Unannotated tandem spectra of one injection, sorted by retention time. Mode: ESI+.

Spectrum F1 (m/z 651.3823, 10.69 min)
peak,m/z,relative abundance
1,629.0529,1000
2,628.7192,849
3,629.3877,673
4,337.0827,665
5,629.7239,315
6,338.0845,157
7,630.0578,104

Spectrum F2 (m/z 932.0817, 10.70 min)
peak,m/z,relative abundance
1,932.0815,1000
2,930.5727,33
3,621.3749,8
4,505.2996,7
5,737.4512,6
6,563.3383,6
7,679.4122,6
8,795.4835,6

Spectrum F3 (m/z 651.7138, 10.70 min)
peak,m/z,relative abundance
1,629.0508,1000
2,628.7162,939
3,337.0810,714
4,629.3851,656
5,629.7205,311
6,630.0538,103
7,338.0847,94
8,628.0466,42
9,628.3813,41

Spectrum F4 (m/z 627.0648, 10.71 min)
peak,m/z,relative abundance
1,447.2607,1000
2,621.3723,885
3,389.2245,791
4,505.2980,778
5,563.3370,739
6,409.2400,639
7,380.2190,532
8,467.2766,499
9,226.9350,463
10,438.2567,463
11,313.1758,420
12,496.2958,351
13,622.3765,344
14,467.7803,332
15,175.1213,302
16,351.2012,298
17,496.7988,287
18,117.0822,285
19,525.3129,283
20,554.3357,282
21,438.7574,279
22,371.2135,277

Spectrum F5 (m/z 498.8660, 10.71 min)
peak,m/z,relative abundance
1,158.9530,1000
2,226.9355,791
3,90.9700,353
4,497.2888,65
5,495.5418,57
6,159.9572,46

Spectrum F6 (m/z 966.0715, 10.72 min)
peak,m/z,relative abundance
1,931.5801,1000
2,932.0809,856
3,932.5856,519
4,933.0856,255
5,933.5863,86

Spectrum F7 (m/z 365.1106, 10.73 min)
peak,m/z,relative abundance
1,365.1101,1000
2,90.9698,697
3,158.9529,452
4,226.9365,164
5,243.0827,87
6,363.1831,44
7,161.0061,43
8,90.9483,32

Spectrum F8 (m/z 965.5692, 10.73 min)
peak,m/z,relative abundance
1,932.0811,1000
2,931.5786,944
3,932.5836,626
4,933.0859,276
5,933.5873,81

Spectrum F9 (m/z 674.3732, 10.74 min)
peak,m/z,relative abundance
1,628.7151,1000
2,629.0507,946
3,672.4008,754
4,629.3845,681
5,672.0680,672
6,365.1089,625
7,672.7377,519
8,629.7238,307
9,337.0809,304
10,265.9445,150
11,226.9365,137
12,671.3901,91
13,648.3945,87
14,671.7291,85
15,630.0515,79
16,129.9778,60
17,158.9530,55
18,648.7338,50
19,648.0594,42

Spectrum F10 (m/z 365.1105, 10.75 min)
peak,m/z,relative abundance
1,365.1115,1000
2,90.9700,508
3,158.9536,304
4,226.9359,134
5,363.1889,45
6,243.0862,40
7,105.0264,40

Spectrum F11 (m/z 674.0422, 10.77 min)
peak,m/z,relative abundance
1,629.0513,1000
2,672.0679,872
3,672.4025,848
4,628.7178,801
5,629.3867,663
6,365.1102,441
7,629.7222,355
8,337.0819,189
9,226.9354,132
10,648.0605,118
11,630.0567,93
12,648.4001,92
13,265.9444,86
14,648.7350,73
15,671.7396,65
16,129.9796,58
17,671.4001,53
18,158.9531,49
19,270.9608,45
20,647.7181,42
21,649.0724,42

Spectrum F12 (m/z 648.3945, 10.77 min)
peak,m/z,relative abundance
1,628.7170,1000
2,629.0519,872
3,337.0815,475
4,629.3853,470
5,629.7188,204
6,648.3970,166
7,338.0848,70
8,630.0561,58

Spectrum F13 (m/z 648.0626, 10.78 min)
peak,m/z,relative abundance
1,628.7188,1000
2,629.0534,908
3,337.0818,529
4,629.3869,501
5,648.0629,286
6,629.7213,190
7,338.0848,80
8,630.0565,57

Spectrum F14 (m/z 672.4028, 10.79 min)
peak,m/z,relative abundance
1,628.7177,1000
2,672.4047,805
3,629.0509,651
4,629.3870,476
5,648.0620,473
6,648.3995,378
7,629.7218,245
8,648.7358,217
9,226.9356,213
10,647.4016,141
11,265.9437,123
12,647.7218,99
13,649.0635,80
14,630.0591,62
15,90.9696,56
16,129.9790,52
17,158.9495,46
18,628.6364,42
19,197.9647,42

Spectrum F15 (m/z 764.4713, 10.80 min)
peak,m/z,relative abundance
1,764.4757,1000
2,226.9368,116
3,741.1143,50
4,740.7817,40
5,158.9539,39
6,218.9048,32
7,629.0585,32
8,216.9061,32
9,628.7242,26
10,741.4583,25
11,744.7916,25
12,744.4397,24
13,744.6872,23
14,496.3043,19
15,762.7869,18
16,762.8578,18
17,761.1328,18
18,746.4553,17
19,748.1775,17
20,362.8980,16
21,749.4578,16
22,744.9368,16

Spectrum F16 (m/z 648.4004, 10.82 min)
peak,m/z,relative abundance
1,648.4005,1000
2,628.7206,846
3,629.0544,690
4,337.0830,597
5,629.3902,375
6,629.7216,155
7,338.0851,91
8,630.0529,45

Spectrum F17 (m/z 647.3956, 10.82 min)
peak,m/z,relative abundance
1,629.0547,1000
2,628.7208,954
3,337.0833,708
4,647.3944,518
5,629.3885,432
6,629.7242,149
7,338.0851,106
8,630.0580,49

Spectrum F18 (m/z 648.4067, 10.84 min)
peak,m/z,relative abundance
1,648.4061,1000
2,337.0864,355
3,628.7253,341
4,629.0615,334
5,629.3960,163
6,629.7272,71
7,338.0890,58
8,630.0645,22
9,226.9390,14

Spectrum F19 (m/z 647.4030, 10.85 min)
peak,m/z,relative abundance
1,647.3998,1000
2,337.0858,858
3,628.7247,726
4,629.0607,626
5,629.3951,246
6,629.7305,120
7,338.0881,95
8,226.9358,36

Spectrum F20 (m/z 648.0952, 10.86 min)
peak,m/z,relative abundance
1,648.0950,1000
2,337.0984,153
3,628.7490,79
4,629.0829,69
5,629.4190,41
6,338.1006,25
7,629.7521,18
8,447.2869,8
9,380.2397,7
10,630.0853,7

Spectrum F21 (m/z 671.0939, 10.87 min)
peak,m/z,relative abundance
1,648.4293,1000
2,648.0947,967
3,648.7639,657
4,649.0990,292
5,647.4240,161
6,649.4362,137
7,647.7569,131
8,629.0817,72
9,226.9455,54
10,628.7487,52
11,265.9581,42

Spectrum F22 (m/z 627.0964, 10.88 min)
peak,m/z,relative abundance
1,226.9477,1000
2,216.9192,836
3,158.9616,659
4,623.7373,426
5,624.0786,424
6,447.2827,371
7,621.4030,330
8,505.3224,318
9,389.2438,290
10,117.0878,238
11,624.4095,219
12,563.3602,211
13,623.6644,203
14,218.9155,198
15,313.1920,188
16,380.2383,185
17,371.2383,182
18,438.2807,181
19,409.7642,178

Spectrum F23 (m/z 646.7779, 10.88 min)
peak,m/z,relative abundance
1,337.0978,1000
2,628.7484,336
3,629.0800,318
4,629.4130,133
5,447.2779,76
6,409.2591,72
7,621.4065,62
8,338.0995,58
9,438.2783,52
10,563.3657,50
11,389.2445,47
12,505.3201,47
13,467.2974,46
14,467.8017,44
15,496.3233,42

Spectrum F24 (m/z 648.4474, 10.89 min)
peak,m/z,relative abundance
1,648.4476,1000
2,337.1072,83
3,628.7651,27
4,629.1006,24
5,629.4335,13
6,338.1104,11
7,629.7686,6
8,621.4220,6
9,409.2730,6
10,438.2923,6
11,389.2531,5

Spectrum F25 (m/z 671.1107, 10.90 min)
peak,m/z,relative abundance
1,648.1132,1000
2,648.4468,958
3,648.7828,701
4,649.1158,327
5,649.4515,121
6,647.4415,96
7,647.7766,89
8,649.7858,49

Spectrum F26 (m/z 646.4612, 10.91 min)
peak,m/z,relative abundance
1,337.1069,1000
2,621.4241,204
3,563.3817,179
4,629.0970,172
5,505.3365,168
6,389.2527,164
7,447.2946,161
8,628.7639,156
9,438.2904,143
10,409.2695,137
11,467.3139,119
12,496.3326,119
13,175.1343,85
14,643.3525,84
15,313.2038,83
16,409.7733,82
17,496.8379,78
18,380.2515,75

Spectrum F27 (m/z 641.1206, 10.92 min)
peak,m/z,relative abundance
1,638.0997,1000
2,638.4297,882
3,638.7652,752
4,639.1005,324
5,447.2972,276
6,438.2927,246
7,409.2686,237
8,380.2470,217
9,467.3132,196
10,389.2529,148
11,525.3549,144
12,496.3317,138
13,563.3798,131
14,639.4238,130
15,175.1341,126
16,438.7932,122
17,351.2300,119
18,505.3334,117
19,621.4228,116
20,117.0928,107
21,409.7737,100
22,331.2071,93

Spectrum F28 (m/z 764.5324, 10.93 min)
peak,m/z,relative abundance
1,764.5339,1000
2,226.9532,99
3,740.8478,49
4,741.1769,48
5,648.1096,24
6,216.9258,23
7,648.4403,21
8,362.9315,20
9,741.5203,19
10,760.7570,18
11,748.2477,17
12,762.5132,17
13,218.9202,16
14,420.8880,16
15,762.7410,14
16,761.0369,14
17,746.5059,13
18,761.1089,13
19,158.9645,13
20,748.7308,13
21,438.2917,12
22,748.0142,11

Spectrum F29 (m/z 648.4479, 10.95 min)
peak,m/z,relative abundance
1,648.4476,1000
2,337.1079,31
3,447.2974,6

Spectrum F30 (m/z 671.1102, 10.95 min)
peak,m/z,relative abundance
1,648.4480,1000
2,648.1138,958
3,648.7828,701
4,649.1168,323
5,649.4520,131

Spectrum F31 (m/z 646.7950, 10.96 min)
peak,m/z,relative abundance
1,337.1079,1000
2,447.2967,298
3,563.3821,245
4,621.4255,233
5,505.3392,232
6,467.3109,201
7,389.2552,199
8,496.3359,192
9,438.2916,182
10,409.2699,160
11,380.2509,150
12,409.7720,110
13,351.2275,108
14,338.1108,100
15,525.3535,95

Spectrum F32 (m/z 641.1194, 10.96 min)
peak,m/z,relative abundance
1,638.4309,1000
2,638.0964,877
3,409.2707,752
4,467.3120,734
5,638.7670,718
6,438.2923,598
7,447.2933,506
8,389.2552,502
9,380.2501,485
10,525.3550,375
11,496.3353,343
12,467.8154,329
13,409.7726,320
14,505.3361,306
15,117.0923,304
16,438.7957,264
17,621.4207,251
18,639.1038,249
19,563.3798,247
20,351.2296,241
21,313.2012,230
22,496.8354,226

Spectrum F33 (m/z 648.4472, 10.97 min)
peak,m/z,relative abundance
1,648.4465,1000
2,337.1069,25
3,447.2960,5

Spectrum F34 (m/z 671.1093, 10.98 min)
peak,m/z,relative abundance
1,648.4476,1000
2,648.1119,995
3,648.7814,675
4,649.1161,342
5,649.4501,111

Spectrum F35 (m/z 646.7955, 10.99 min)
peak,m/z,relative abundance
1,337.1076,1000
2,447.2932,238
3,621.4207,225
4,389.2530,223
5,505.3379,216
6,438.2897,200
7,563.3778,190
8,380.2485,157
9,467.3075,156
10,409.2692,153
11,496.3338,152
12,467.8092,135
13,525.3552,126
14,554.3729,111
15,331.2108,110
16,409.7694,109
17,313.1972,108
18,351.2275,100

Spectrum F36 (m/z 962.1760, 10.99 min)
peak,m/z,relative abundance
1,960.6732,1000
2,962.1788,212

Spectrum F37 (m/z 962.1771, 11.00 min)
peak,m/z,relative abundance
1,960.6717,1000
2,962.1784,208

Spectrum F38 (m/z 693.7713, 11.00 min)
peak,m/z,relative abundance
1,648.1119,1000
2,648.4476,988
3,648.7802,616
4,691.8026,509
5,691.4661,428
6,649.1168,339
7,692.1368,317
8,226.9534,208
9,216.9241,111
10,649.4460,97
11,691.1306,58
12,667.7893,52
13,649.7905,45
14,158.9656,43

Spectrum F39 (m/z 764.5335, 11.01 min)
peak,m/z,relative abundance
1,764.5319,1000
2,226.9537,87
3,648.1116,60
4,648.4443,55
5,748.4976,44
6,762.4903,36
7,760.8543,35
8,761.5195,35
9,762.7601,28
10,158.9635,27
11,748.0001,27
12,216.9244,27
13,762.2415,26
14,648.7898,26
15,218.9200,23
16,748.7493,20
17,740.8318,18
18,748.2446,18
19,409.2759,18
20,525.3488,15
21,746.2678,15
22,90.9750,13

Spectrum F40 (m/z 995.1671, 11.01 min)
peak,m/z,relative abundance
1,960.6723,1000
2,961.1766,810
3,961.6757,431
4,962.1757,241
5,962.6762,88

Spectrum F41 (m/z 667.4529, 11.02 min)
peak,m/z,relative abundance
1,648.1119,1000
2,648.4464,923
3,648.7814,543
4,649.1153,219
5,667.4562,101
6,649.4509,58

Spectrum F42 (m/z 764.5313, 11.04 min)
peak,m/z,relative abundance
1,764.5302,1000
2,226.9528,116
3,648.4473,65
4,760.8569,54
5,648.1113,43
6,748.5016,33
7,762.5081,32
8,761.1886,29
9,216.9245,27
10,218.9207,27
11,648.7803,22
12,762.7437,21
13,747.9924,21
14,90.9775,20
15,761.9872,20
16,748.7487,19
17,748.2427,19
18,158.9651,19
19,761.5120,18
20,762.3175,16
21,763.0211,15
22,741.1711,14

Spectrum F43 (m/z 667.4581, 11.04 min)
peak,m/z,relative abundance
1,648.1115,1000
2,648.4453,929
3,648.7799,589
4,649.1139,238
5,667.4573,184
6,649.4508,54

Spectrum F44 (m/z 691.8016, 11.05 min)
peak,m/z,relative abundance
1,648.1119,1000
2,648.4460,765
3,648.7800,448
4,691.8027,325
5,649.1160,225
6,667.4604,211
7,667.7922,191
8,226.9535,120
9,668.1240,103
10,667.1179,86
11,689.7096,80
12,216.9240,71
13,689.9569,67
14,666.7902,59
15,689.4613,57
16,649.4459,53
17,158.9650,52
18,690.2052,49

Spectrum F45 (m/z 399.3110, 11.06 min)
peak,m/z,relative abundance
1,399.3096,1000
2,129.9880,122
3,397.2873,32

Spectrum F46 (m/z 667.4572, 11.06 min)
peak,m/z,relative abundance
1,648.1121,1000
2,648.4460,989
3,648.7806,598
4,667.4569,365
5,649.1132,212
6,649.4476,65

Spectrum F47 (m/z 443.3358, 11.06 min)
peak,m/z,relative abundance
1,443.3366,1000
2,389.1709,64
3,259.0421,56
4,337.1045,45
5,90.9776,34
6,441.3158,34
7,315.1002,34
8,158.9639,30
9,179.0677,30

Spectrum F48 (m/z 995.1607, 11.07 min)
peak,m/z,relative abundance
1,961.1738,1000
2,960.6714,954
3,961.6767,573
4,962.1776,266
5,962.6793,107
6,226.9529,68

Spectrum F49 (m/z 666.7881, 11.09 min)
peak,m/z,relative abundance
1,648.1129,1000
2,648.4468,898
3,648.7819,426
4,666.7874,336
5,649.1166,166
6,663.4672,45
7,649.4462,45

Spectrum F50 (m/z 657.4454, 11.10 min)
peak,m/z,relative abundance
1,657.4450,1000
2,447.2957,194
3,621.4196,186
4,389.2552,174
5,505.3335,146
6,409.2719,136
7,563.3800,124
8,496.3266,98
9,380.2501,94
10,438.2946,91
11,525.3527,87
12,654.1072,78
13,554.3749,76
14,654.4417,73
15,467.3124,73
16,117.0914,72
17,438.7898,62
18,564.3818,60
19,226.9480,59
20,331.2063,57
21,448.2953,57
22,496.8410,54

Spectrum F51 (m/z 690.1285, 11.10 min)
peak,m/z,relative abundance
1,667.7953,1000
2,667.4606,896
3,648.4496,672
4,648.1123,664
5,668.1277,601
6,648.7816,421
7,666.7903,336
8,668.4647,308
9,226.9533,208
10,649.1160,183
11,667.1237,176
12,668.7976,113
13,216.9248,103
14,687.3759,61
15,669.1379,58
16,649.4490,57
17,158.9636,47
18,667.7184,42

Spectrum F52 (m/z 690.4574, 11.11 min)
peak,m/z,relative abundance
1,667.4609,1000
2,667.7944,767
3,668.1287,581
4,648.1128,455
5,648.4476,376
6,668.4627,273
7,667.1231,257
8,648.7858,244
9,666.7891,217
10,226.9535,136
11,649.1154,126
12,668.7999,94
13,687.3849,64
14,216.9256,61
15,669.1309,42

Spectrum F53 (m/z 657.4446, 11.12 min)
peak,m/z,relative abundance
1,657.4462,1000
2,447.2936,144
3,438.2917,112
4,505.3362,109
5,496.3287,103
6,226.9525,90
7,389.2494,84
8,563.3881,84
9,467.8125,83
10,621.4220,79
11,525.3541,67
12,438.7919,64
13,371.2466,61
14,117.0935,61
15,409.2697,61
16,158.9655,57
17,466.3020,55
18,351.2254,54
19,467.3136,52
20,496.8240,52
21,506.3401,50
22,380.2488,48

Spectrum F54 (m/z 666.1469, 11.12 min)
peak,m/z,relative abundance
1,648.1121,1000
2,648.4465,859
3,648.7831,424
4,663.4675,131
5,649.1135,77
6,226.9524,76
7,664.4734,65
8,648.0351,42

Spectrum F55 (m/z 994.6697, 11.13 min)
peak,m/z,relative abundance
1,961.1747,1000
2,960.6777,882
3,990.6998,638
4,961.6734,597
5,991.2002,472
6,962.1776,321
7,226.9524,202
8,991.7032,177
9,990.2010,174
10,962.6884,70
11,963.1852,59
12,992.2010,55
13,430.9166,51
14,362.9309,46
15,962.0496,43
16,447.9061,41

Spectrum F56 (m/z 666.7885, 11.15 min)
peak,m/z,relative abundance
1,666.7889,1000
2,648.4477,756
3,648.1123,629
4,648.7808,333
5,226.9532,88
6,663.4697,81
7,649.1166,80
8,447.2961,59
9,664.4710,46
10,438.2941,41
11,389.2527,37
12,409.2684,37
13,496.3347,35
14,649.4511,33
15,563.3834,33
16,621.4211,33
17,467.3135,32

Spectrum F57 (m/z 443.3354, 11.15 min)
peak,m/z,relative abundance
1,443.3367,1000
2,389.1770,63
3,179.0670,59
4,315.0988,54
5,158.9667,53
6,441.3170,44
7,129.9866,33
8,337.1050,31

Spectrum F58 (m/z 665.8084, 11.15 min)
peak,m/z,relative abundance
1,648.1119,1000
2,648.4460,652
3,663.4672,309
4,648.7784,215
5,226.9532,210
6,438.2910,170
7,467.3126,146
8,447.2965,129
9,438.7932,90
10,409.2726,89
11,621.4225,89
12,158.9653,86
13,467.8124,80
14,389.2505,77
15,496.3362,72
16,409.7703,71
17,313.2012,70

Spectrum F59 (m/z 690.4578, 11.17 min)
peak,m/z,relative abundance
1,667.4597,1000
2,667.7944,972
3,668.1285,594
4,668.4630,335
5,668.7967,124
6,666.7885,99
7,667.1249,85
8,648.1139,52
9,226.9527,49

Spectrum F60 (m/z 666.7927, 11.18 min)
peak,m/z,relative abundance
1,666.7882,1000
2,648.1119,334
3,648.4474,330
4,648.7807,175
5,663.4667,90
6,409.2724,68
7,467.3135,65
8,447.2970,64
9,505.3374,54
10,649.1181,53
11,438.2910,49
12,389.2536,45
13,664.4725,44
14,226.9509,44
15,117.0923,41
16,380.2520,38
17,563.3815,38
18,525.3582,37
19,621.4201,34
20,438.7897,33
21,496.3363,33
22,351.2279,32

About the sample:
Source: Homo sapiens
Mass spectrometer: impact
Material: feces
Clinical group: type 1 diabetes
Method: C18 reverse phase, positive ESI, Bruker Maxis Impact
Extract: methanol-water (1:1)
Project: SEED Grants - - Fecal
Accession: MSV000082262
